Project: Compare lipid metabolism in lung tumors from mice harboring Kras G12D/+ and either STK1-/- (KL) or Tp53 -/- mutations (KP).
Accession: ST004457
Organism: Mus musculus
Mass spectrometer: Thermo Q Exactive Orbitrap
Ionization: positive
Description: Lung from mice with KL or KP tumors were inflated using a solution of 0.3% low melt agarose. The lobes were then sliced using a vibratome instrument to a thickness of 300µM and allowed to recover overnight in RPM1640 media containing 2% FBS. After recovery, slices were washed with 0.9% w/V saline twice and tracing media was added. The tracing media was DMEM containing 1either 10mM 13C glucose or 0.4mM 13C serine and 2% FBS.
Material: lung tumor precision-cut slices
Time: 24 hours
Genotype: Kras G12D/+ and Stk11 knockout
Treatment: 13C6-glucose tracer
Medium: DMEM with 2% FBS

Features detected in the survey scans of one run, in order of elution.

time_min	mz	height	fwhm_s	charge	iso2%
13.83	905.790	1.6e6	14	1	-
13.83	578.512	1.4e6	12	-	-
13.83	747.700	1.4e6	9	-	-
13.84	743.686	6.2e6	11	1	-
13.84	951.742	6.1e6	23	-	-
13.84	826.633	4.4e6	7	1	23
13.84	740.677	2.6e6	12	1	27
13.84	876.686	2.5e6	10	-	-
13.84	754.656	2.1e6	11	1	-
13.84	599.503	2.1e6	14	1	-
13.84	1028.790	1.5e6	8	1	42
13.84	777.621	1.2e6	13	1	-
13.84	746.697	1.1e6	7	-	-
13.84	737.628	1.0e6	10	-	-
13.84	778.656	8.9e5	12	-	-
13.84	811.605	8.5e5	14	-	-
13.85	954.751	8.5e6	23	1	-
13.85	667.527	5.7e6	5	1	-
13.85	808.622	4.3e6	7	1	17
13.85	883.807	3.0e6	15	-	-
13.85	836.761	2.9e6	14	-	-
13.85	896.711	2.9e6	19	-	-
13.85	885.813	2.8e6	17	1	-
13.85	884.810	2.7e6	16	-	-
13.85	881.801	2.2e6	16	-	-
13.85	976.835	1.7e6	21	1	-
13.85	914.793	1.5e6	13	1	-
13.85	671.561	1.2e6	5	-	-
13.85	712.588	1.1e6	7	-	-
13.85	903.732	8.6e5	4	-	-
13.85	887.845	8.4e5	12	-	-
13.86	878.729	8.7e6	17	1	-
13.86	648.555	2.9e6	5	1	-
13.86	670.537	1.4e6	4	-	-
13.86	728.604	1.3e6	6	1	-
13.86	917.802	1.1e6	16	1	-
13.86	971.729	1.1e6	20	-	-
13.86	660.614	8.6e5	8	-	-
13.86	739.607	8.2e5	13	-	-
13.87	772.274	2.5e6	6	1	48
13.87	725.531	8.5e5	40	-	-
13.88	672.629	4.5e6	5	1	-
13.88	811.790	2.4e6	15	1	-
13.88	806.773	1.7e6	14	-	-
13.88	844.651	1.6e6	6	1	-
13.88	897.714	1.5e6	18	-	-
13.88	791.563	9.3e5	23	-	-
13.89	835.758	8.2e6	18	-	-
13.89	585.524	6.1e6	5	1	-
13.89	883.833	5.8e6	23	-	-
13.89	630.619	4.1e6	6	1	15
13.89	654.618	2.7e6	7	1	-
13.89	653.551	2.1e6	11	1	-
13.89	967.715	1.4e6	13	1	-
13.89	679.561	8.3e5	6	-	-
13.90	952.745	4.6e6	21	1	-
13.90	801.756	3.9e6	14	-	-
13.90	740.640	3.0e6	22	1	-
13.90	933.849	2.0e6	21	1	32
13.90	819.816	1.7e6	15	1	84
13.91	670.577	7.8e6	6	1	-
13.91	928.832	5.7e6	19	1	-
13.91	611.540	5.2e6	5	1	11
13.91	971.789	2.9e6	18	-	-
13.91	807.776	2.6e6	14	1	93
13.91	792.672	2.0e6	6	1	-
13.91	803.762	1.9e6	12	-	-
13.91	889.854	1.8e6	17	-	-
13.91	656.562	1.8e6	7	-	-
13.91	738.603	1.4e6	13	-	-
13.91	758.605	1.4e6	7	1	-
13.91	823.829	1.3e6	13	-	-
13.91	892.864	1.2e6	21	-	-
13.91	900.648	1.0e6	5	1	-
13.91	780.760	8.9e5	18	-	-
13.91	911.824	8.2e5	14	-	-
13.92	606.545	8.4e6	10	1	-
13.92	797.743	6.1e6	14	-	-
13.92	643.527	3.0e6	7	1	-
13.92	887.865	1.7e6	13	-	-
13.92	813.796	1.7e6	13	1	86
13.92	817.809	1.7e6	15	-	-
13.92	565.519	1.3e6	5	-	-
13.92	952.775	1.2e6	11	1	-
13.92	730.582	1.0e6	3	1	-
13.93	932.846	3.3e6	23	-	-
13.93	871.691	2.5e6	8	-	-
13.93	621.546	1.8e6	6	1	-
13.93	804.766	1.7e6	12	-	-
13.93	893.868	1.4e6	20	1	-
13.93	659.575	1.2e6	6	-	-
13.94	810.637	1.0e6	6	-	-
13.94	675.532	8.2e5	5	-	-
13.95	902.800	1.1e6	5	-	-
13.95	608.551	9.3e5	11	-	-
13.95	657.567	2.3e6	6	-	-
13.95	818.813	1.0e6	14	-	-
13.95	825.836	9.5e5	13	1	-
13.95	895.874	9.0e5	17	-	-
13.96	942.695	5.0e6	7	1	20
13.96	841.716	4.2e6	8	1	-
13.96	817.653	3.7e6	5	1	22
13.96	798.746	2.7e6	17	-	-
13.96	886.860	2.6e6	14	-	-
13.96	884.837	2.3e6	22	-	-
13.96	670.611	2.3e6	5	1	-
13.96	655.561	2.2e6	7	-	-
13.96	805.770	2.1e6	13	-	-
13.96	810.786	1.4e6	16	-	-
13.96	660.669	1.0e6	5	-	-
13.96	646.537	8.5e5	8	-	-
13.97	931.843	4.4e6	24	-	-
13.97	970.786	4.1e6	21	-	-
13.97	616.603	3.0e6	6	1	-
13.97	652.642	2.8e6	5	1	44
13.97	802.759	1.6e6	15	-	-
13.97	891.860	1.6e6	17	-	-
13.97	662.676	9.6e5	4	-	-
13.98	634.613	3.4e6	6	1	17
13.98	890.858	1.2e6	18	-	-
13.98	868.848	1.2e6	15	1	-
13.98	895.743	8.3e5	26	-	-
13.99	726.624	1.7e6	15	1	-
13.99	1002.841	1.3e6	18	-	-
14.00	806.687	7.7e6	6	1	20
14.00	932.807	2.7e6	18	-	-
14.00	691.598	2.7e6	9	1	22
14.00	782.760	1.1e6	17	-	-
14.00	692.655	9.9e5	5	1	-
14.00	776.653	9.5e5	9	-	-
14.01	721.590	1.3e6	13	1	-
14.02	714.603	3.7e6	8	1	-
14.02	876.648	2.7e6	6	1	-
14.02	852.684	2.5e6	14	1	25
14.02	671.561	2.3e6	5	1	-
14.02	885.839	1.2e6	24	-	-
14.02	730.583	9.4e5	5	-	-
14.02	782.651	2.4e6	6	1	23
14.02	800.708	1.6e6	5	1	-
14.02	693.543	1.3e6	5	1	-
14.02	888.849	1.0e6	8	-	-
14.03	834.680	3.7e6	5	1	17
14.03	1000.836	3.6e6	23	1	-
14.03	794.687	3.3e6	5	1	18
14.03	717.615	1.3e6	6	-	-
14.03	632.635	9.8e5	5	-	-
14.03	784.622	8.1e5	7	-	-
14.04	611.540	7.7e6	5	1	11
14.04	908.807	5.7e6	22	-	-
14.04	658.577	1.7e6	5	-	-
14.04	930.839	1.6e6	19	-	-
14.04	910.815	1.6e6	15	-	-
14.04	660.629	1.1e6	6	1	-
14.04	705.577	9.3e5	5	1	77
14.04	880.761	8.6e5	7	-	-
14.05	918.695	7.9e6	7	1	24
14.05	667.506	1.7e6	5	1	-
14.05	852.648	1.0e6	7	-	-
14.05	636.558	8.3e5	6	-	-
14.06	803.701	4.1e6	6	1	17
14.06	773.653	2.3e6	5	1	-
14.06	667.598	1.4e6	4	1	29
14.06	883.743	9.4e5	8	-	-
14.07	631.603	7.5e6	5	1	8
14.07	909.810	3.8e6	23	-	-
14.08	681.619	4.4e6	6	1	20
14.08	626.572	1.0e6	11	-	-
14.08	591.535	9.6e5	7	-	-
14.08	904.679	8.9e5	6	1	-
14.09	802.669	2.5e6	8	1	-
14.09	979.825	1.0e6	19	-	-
14.09	888.850	8.1e5	3	-	-
14.09	622.578	1.6e6	6	-	-
14.10	843.792	9.4e5	7	1	-
14.11	821.720	7.3e6	10	1	55
14.11	829.746	3.1e6	8	1	108
14.11	825.733	2.0e6	9	-	-
14.11	828.744	1.7e6	11	-	-
14.11	605.551	1.6e6	6	1	-
14.11	1633.402	1.3e6	5	1	-
14.11	1067.645	8.5e5	8	-	-
14.12	833.759	3.5e6	8	-	-
14.12	829.716	8.6e5	6	1	-
14.13	894.695	3.7e6	12	-	-
14.13	853.655	2.6e6	8	-	-
14.13	841.785	8.1e5	7	-	-
14.13	845.802	8.1e5	8	-	-
14.13	683.584	8.1e5	11	1	61
14.14	1630.394	4.8e6	6	1	59
14.14	827.740	1.9e6	8	-	-
14.14	824.730	1.8e6	7	-	-
14.14	836.770	1.0e6	8	-	-
14.14	862.712	8.1e5	4	1	-
14.15	842.686	1.3e6	5	1	-
14.16	895.698	1.9e6	12	-	-
14.16	840.689	8.9e5	7	-	-
14.17	742.620	1.7e6	5	1	-
14.17	854.658	1.1e6	9	-	-
14.18	658.577	1.8e6	6	1	-
14.19	929.808	2.7e6	23	-	-
14.19	894.738	1.6e6	24	-	-
14.20	644.595	1.0e6	5	-	-
14.21	863.697	1.2e6	6	1	-
14.22	1315.204	2.0e6	14	1	51
14.22	820.717	1.9e6	4	-	-
14.22	893.734	1.6e6	10	-	-
14.22	626.626	1.0e6	6	-	-
14.22	968.821	9.7e5	7	1	-
14.22	664.588	5.8e6	7	1	-
14.22	555.535	5.5e6	5	1	9
14.22	756.672	1.2e6	6	1	-
14.23	671.573	8.8e6	15	1	-
14.23	537.524	6.0e6	5	1	9
14.23	946.726	3.8e6	15	1	23
14.23	929.748	3.1e6	13	-	-
14.23	919.850	2.9e6	24	1	25
14.23	906.260	2.8e6	5	1	72
14.23	943.715	2.7e6	16	1	33
14.23	818.664	1.5e6	10	-	-
14.23	647.561	1.3e6	6	-	-
14.23	890.724	1.3e6	14	1	-
14.23	880.680	1.1e6	8	-	-
14.23	669.543	8.2e5	5	-	-
14.24	956.808	1.6e6	23	1	-
14.24	604.528	1.1e6	10	-	-
14.25	876.684	1.7e6	8	1	-
14.25	575.502	1.3e6	9	1	-
14.25	677.655	1.0e6	6	-	-
14.26	903.764	3.5e6	15	1	-
14.26	622.577	3.4e6	6	1	-
14.26	553.519	2.1e6	6	1	-
14.26	1578.374	1.3e6	6	1	-
14.26	955.807	1.3e6	20	-	-
14.26	707.677	1.1e6	8	-	-
14.27	570.546	3.1e6	6	1	-
14.27	605.550	2.0e6	7	-	-
14.27	1296.251	1.5e6	5	1	46
14.27	794.687	1.3e6	8	1	-
14.27	1575.363	8.8e5	6	1	84
14.28	1318.235	1.4e6	5	1	-
14.29	967.818	1.5e6	17	-	-
14.29	686.585	8.3e5	6	-	-
14.29	612.608	1.5e6	6	1	-
14.30	928.744	7.9e6	15	-	-
14.30	771.685	2.2e6	23	1	-
14.30	742.656	1.7e6	5	1	-
14.30	673.580	1.3e6	18	-	-
14.30	943.749	1.1e6	12	-	-
14.30	819.667	8.3e5	10	-	-
14.30	1580.380	8.1e5	6	-	-
14.31	769.702	8.3e6	20	-	-
14.31	771.708	1.8e6	19	1	-
14.31	902.701	1.6e6	8	1	-
14.31	892.737	1.4e6	10	-	-
14.31	964.806	1.4e6	8	1	-
14.31	828.685	1.3e6	13	-	-
14.31	775.722	1.0e6	17	1	-
14.32	959.825	1.3e6	16	-	-
14.32	889.726	1.1e6	18	-	-
14.33	902.761	5.6e6	16	-	-
14.33	770.681	3.9e6	20	-	-
14.33	820.735	1.6e6	4	-	-
14.33	793.702	8.8e5	14	-	-
14.34	802.633	2.3e6	8	1	-
14.34	773.715	1.1e6	18	-	-
14.34	622.537	1.1e6	6	-	-
14.35	617.582	5.7e6	6	1	23
14.35	953.838	1.5e6	20	-	-
14.35	1025.828	1.2e6	16	-	-
14.35	777.729	9.9e5	14	-	-
14.35	848.673	9.2e5	11	-	-
14.36	961.796	7.1e6	14	1	24
14.36	958.786	4.9e6	16	1	28
14.36	619.527	1.6e6	5	-	-
14.36	957.857	1.3e6	27	-	-
14.36	944.753	1.2e6	16	-	-
14.36	740.619	1.0e6	8	1	-
14.36	597.545	8.7e5	5	-	-
14.36	940.739	8.2e5	12	1	-
14.36	850.742	8.1e5	10	-	-
14.36	955.843	2.2e6	22	1	-
14.37	840.708	4.3e6	12	-	-
14.37	673.596	2.8e6	6	1	-
14.37	862.713	9.8e5	8	-	-
14.37	966.752	8.6e5	14	-	-
14.37	707.593	8.1e5	6	-	-
14.38	847.732	1.3e6	6	-	-
14.38	847.690	1.1e6	15	-	-
14.38	709.599	8.5e5	6	-	-
14.39	844.721	5.8e6	12	-	-
14.39	628.551	3.0e6	6	-	-
14.39	952.834	2.6e6	14	-	-
14.39	958.822	1.6e6	19	-	-
14.39	612.608	1.3e6	5	-	-
14.40	577.518	3.7e6	6	1	-
14.40	828.648	3.7e6	6	1	20
14.40	852.684	2.9e6	8	1	-
14.40	980.767	1.4e6	24	-	-
14.40	849.739	1.3e6	12	-	-
14.40	540.534	1.1e6	6	1	-
14.40	1318.234	8.4e5	5	1	64
14.41	563.540	4.5e6	6	1	-
14.41	652.642	3.0e6	6	1	-
14.41	633.628	2.3e6	6	-	-
14.41	634.632	1.9e6	6	1	-
14.41	977.757	1.7e6	21	-	-
14.41	636.639	1.4e6	6	1	-
14.41	851.745	1.0e6	12	-	-
14.42	581.551	5.4e6	5	1	-
14.42	845.683	4.7e6	17	-	-
14.42	651.639	2.9e6	6	-	-
14.42	654.649	2.0e6	6	1	-
14.42	651.532	1.8e6	6	1	-
14.42	606.618	1.6e6	6	1	-
14.42	998.809	1.1e6	15	-	-
14.42	854.760	1.1e6	17	1	-
14.42	1296.252	8.9e5	5	1	-
14.43	693.613	2.0e6	8	1	29
14.43	631.567	7.3e6	6	1	17
14.43	596.561	6.4e6	5	1	-
14.43	878.700	3.5e6	8	1	18
14.44	876.648	4.5e6	6	1	19
14.46	919.716	9.6e5	6	-	-
14.47	844.679	8.7e6	16	-	-
14.47	947.880	3.7e6	25	1	-
14.47	1000.814	1.7e6	13	1	-
14.47	846.687	1.6e6	14	-	-
14.47	742.619	1.2e6	5	1	-
14.47	968.755	1.1e6	19	-	-
14.47	861.732	1.0e6	16	-	-
14.48	954.847	1.7e6	20	-	-
14.49	766.692	4.1e6	21	1	28
14.49	770.705	4.0e6	21	-	-
14.49	906.791	3.1e6	20	1	-
14.49	931.775	1.1e6	16	-	-
14.49	675.532	1.1e6	5	1	-
14.49	855.704	8.2e5	8	-	-
14.50	674.644	8.0e6	6	1	14
14.50	974.807	5.4e6	43	-	-
14.50	656.634	5.3e6	6	1	16
14.50	626.636	5.2e6	6	1	-
14.50	858.782	2.2e6	18	-	-
14.50	761.627	1.6e6	5	1	-
14.50	978.760	1.2e6	19	-	-
14.50	696.626	1.1e6	5	-	-
14.50	971.765	1.1e6	21	-	-
14.50	560.504	1.0e6	4	-	-
14.50	905.745	1.1e6	3	-	-
14.50	642.690	9.4e5	7	-	-
14.50	636.669	9.3e5	6	1	-
14.51	628.642	3.7e6	5	1	40
14.51	881.758	2.9e6	25	-	-
14.51	839.698	2.2e6	8	-	-
14.51	640.682	1.1e6	6	1	-
14.51	854.700	9.7e5	10	-	-
14.52	821.729	4.9e6	9	1	77
14.52	643.597	4.0e6	6	1	17
14.52	645.543	2.2e6	6	1	-
14.52	638.676	1.2e6	6	-	-
14.52	958.860	1.2e6	7	-	-
14.52	949.885	1.1e6	13	-	-
14.52	831.763	1.1e6	7	-	-
14.52	623.561	1.1e6	6	-	-
14.53	928.824	4.5e6	20	-	-
14.53	833.770	1.2e6	8	1	102
14.54	632.634	8.8e6	8	1	17
14.54	608.560	3.4e6	7	1	17
14.54	878.746	2.1e6	13	1	-
14.54	846.292	2.0e6	5	1	60
14.54	871.741	1.4e6	13	-	-
14.54	1498.411	1.3e6	18	-	-
14.55	690.603	7.5e6	6	1	14
14.55	599.503	2.1e6	25	-	-
14.55	720.665	1.1e6	18	1	-
14.55	886.859	9.2e5	20	-	-
14.56	857.779	7.1e6	20	-	-
14.56	922.724	1.7e6	20	-	-
14.56	673.577	1.2e6	7	1	-
14.56	907.754	4.2e6	19	-	-
14.56	668.655	3.0e6	6	1	14
14.56	1502.409	1.2e6	17	1	-
14.56	874.630	8.6e5	7	1	-
14.57	659.583	1.8e6	6	1	66
14.57	810.791	1.0e6	27	-	-
14.58	944.710	3.8e6	9	1	-
14.58	603.533	2.2e6	6	-	-
14.58	852.727	1.9e6	8	1	-
14.58	657.576	1.7e6	7	-	-
14.58	932.777	8.3e5	16	-	-
14.59	653.549	3.2e6	12	1	-
14.59	954.821	2.1e6	17	-	-
14.59	613.555	1.6e6	7	1	-
14.59	654.567	1.2e6	8	-	-
14.60	719.629	8.3e5	10	-	-
14.61	843.730	2.5e6	10	1	-
14.61	716.619	2.2e6	8	1	-
14.61	672.626	1.7e6	5	1	25
14.61	1499.411	1.7e6	15	1	-
14.61	664.691	1.0e6	5	-	-
14.61	658.671	9.4e5	5	1	94
